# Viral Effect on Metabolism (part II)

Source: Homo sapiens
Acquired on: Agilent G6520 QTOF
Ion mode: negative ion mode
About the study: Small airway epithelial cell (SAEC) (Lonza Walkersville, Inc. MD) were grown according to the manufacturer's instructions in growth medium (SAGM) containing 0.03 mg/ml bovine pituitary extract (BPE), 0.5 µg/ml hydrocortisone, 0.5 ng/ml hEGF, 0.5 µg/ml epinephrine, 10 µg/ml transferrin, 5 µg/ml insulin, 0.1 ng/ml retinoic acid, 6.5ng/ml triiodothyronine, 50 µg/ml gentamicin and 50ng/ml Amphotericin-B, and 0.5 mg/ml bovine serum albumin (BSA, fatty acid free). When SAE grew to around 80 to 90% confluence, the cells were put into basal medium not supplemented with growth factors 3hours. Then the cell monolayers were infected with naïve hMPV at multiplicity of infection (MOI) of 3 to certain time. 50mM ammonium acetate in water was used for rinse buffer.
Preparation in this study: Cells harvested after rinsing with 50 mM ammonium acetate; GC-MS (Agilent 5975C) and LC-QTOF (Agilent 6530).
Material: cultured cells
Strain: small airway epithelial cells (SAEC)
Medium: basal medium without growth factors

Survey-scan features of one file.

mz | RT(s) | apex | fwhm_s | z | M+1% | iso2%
449.290 | 1609 | 6.6e3 | 66 | - | - | -
230.989 | 1609 | 6.5e3 | 65 | - | - | -
447.275 | 1609 | 6.4e3 | 72 | - | - | -
476.335 | 1609 | 6.3e3 | 49 | - | - | -
609.352 | 1609 | 5.2e3 | 54 | - | - | -
581.369 | 1610 | 1.5e4 | 59 | - | - | -
599.379 | 1610 | 4.7e3 | 54 | - | - | -
433.296 | 1612 | 4.3e4 | 47 | - | - | -
280.984 | 1612 | 9.3e3 | 20 | - | - | -
435.286 | 1612 | 7.5e3 | 53 | - | - | -
591.336 | 1612 | 4.9e3 | 54 | - | - | -
450.314 | 1612 | 4.1e3 | 46 | - | - | -
235.183 | 1613 | 6.8e3 | 29 | - | - | -
473.283 | 1613 | 4.7e3 | 63 | - | - | -
394.976 | 1614 | 6.1e3 | 11 | - | - | -
330.985 | 1615 | 8.9e3 | 12 | 1 | 12 | -
461.295 | 1615 | 5.4e3 | 34 | - | - | -
582.370 | 1615 | 5.2e3 | 57 | - | - | -
463.296 | 1615 | 4.3e3 | 68 | - | - | -
380.976 | 1616 | 5.5e3 | 11 | - | - | -
247.055 | 1617 | 4.6e3 | 21 | - | - | -
444.973 | 1617 | 4.3e3 | 10 | - | - | -
265.149 | 1619 | 9.8e4 | 9 | 1 | 13 | 6
174.060 | 1620 | 4.4e3 | 214 | - | - | -
281.250 | 1622 | 9.0e3 | 14 | - | - | -
248.974 | 1623 | 8.6e4 | 27 | - | - | -
227.203 | 1623 | 6.5e3 | 15 | 1 | 16 | -
293.180 | 1624 | 4.9e4 | 8 | 1 | 15 | 8
321.211 | 1627 | 1.3e4 | 6 | 1 | 21 | 9
196.996 | 1628 | 4.2e3 | 151 | - | - | -
176.046 | 1639 | 2.7e4 | 459 | - | - | -
249.024 | 1649 | 5.9e3 | 12 | - | - | -
175.044 | 1663 | 2.2e5 | 465 | - | - | -
249.028 | 1675 | 5.7e3 | 15 | - | - | -
177.043 | 1689 | 1.1e4 | 461 | - | - | -
247.051 | 1695 | 9.1e3 | 6 | - | - | -
253.073 | 1697 | 6.1e3 | 472 | - | - | -
1176.233 | 1700 | 9.1e3 | 4 | 1 | 37 | -
983.993 | 1700 | 8.8e3 | 4 | 1 | 20 | -
120.037 | 1700 | 4.0e3 | 330 | - | - | -
